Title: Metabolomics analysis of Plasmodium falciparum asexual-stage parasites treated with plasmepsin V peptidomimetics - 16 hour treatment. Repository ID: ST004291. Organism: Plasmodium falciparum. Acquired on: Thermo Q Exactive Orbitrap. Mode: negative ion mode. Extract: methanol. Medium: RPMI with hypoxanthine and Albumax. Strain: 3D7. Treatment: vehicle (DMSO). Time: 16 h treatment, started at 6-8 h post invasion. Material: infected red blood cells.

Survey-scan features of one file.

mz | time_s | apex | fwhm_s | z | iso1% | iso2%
453.941 | 850 | 5.9e4 | 18 | - | - | -
367.106 | 851 | 2.2e5 | 11 | - | - | -
493.895 | 851 | 2.2e5 | 16 | - | - | -
491.897 | 851 | 2.1e5 | 18 | - | - | -
567.828 | 851 | 2.0e5 | 13 | - | - | -
162.839 | 851 | 1.5e5 | 6 | - | - | -
565.831 | 851 | 1.2e5 | 8 | - | - | -
391.832 | 851 | 1.2e5 | 8 | - | - | -
263.017 | 851 | 1.0e5 | 11 | - | - | -
195.069 | 851 | 1.0e5 | 6 | - | - | -
317.898 | 851 | 9.3e4 | 11 | - | - | -
297.108 | 851 | 9.1e4 | 4 | - | - | -
288.066 | 851 | 8.2e4 | 10 | - | - | -
136.892 | 852 | 2.8e5 | 48 | - | - | -
97.973 | 852 | 2.5e5 | 25 | - | - | -
290.963 | 852 | 2.1e5 | 18 | - | - | -
132.946 | 852 | 1.7e5 | 17 | - | - | -
215.073 | 853 | 3.3e5 | 7 | - | - | -
215.061 | 853 | 3.2e5 | 19 | - | - | -
313.904 | 853 | 1.8e5 | 16 | - | - | -
216.995 | 853 | 1.2e5 | 5 | - | - | -
306.040 | 854 | 2.0e5 | 10 | - | - | -
310.126 | 854 | 1.7e5 | 17 | - | - | -
258.982 | 854 | 1.4e5 | 8 | - | - | -
353.857 | 854 | 1.0e5 | 11 | - | - | -
342.053 | 854 | 9.9e4 | 15 | - | - | -
132.868 | 855 | 3.6e5 | 42 | - | - | -
136.863 | 855 | 1.5e5 | 43 | - | - | -
208.858 | 855 | 8.7e4 | 15 | - | - | -
569.826 | 855 | 8.2e4 | 7 | - | - | -
205.992 | 856 | 2.5e5 | 12 | - | - | -
279.925 | 856 | 1.3e5 | 14 | - | - | -
168.067 | 856 | 7.8e4 | 7 | - | - | -
597.387 | 856 | 7.4e4 | 12 | - | - | -
160.842 | 857 | 2.7e5 | 4 | - | - | -
162.839 | 857 | 1.7e5 | 5 | - | - | -
277.927 | 857 | 1.4e5 | 15 | - | - | -
260.980 | 857 | 1.4e5 | 13 | - | - | -
225.062 | 857 | 1.2e5 | 10 | - | - | -
241.950 | 857 | 9.8e4 | 10 | - | - | -
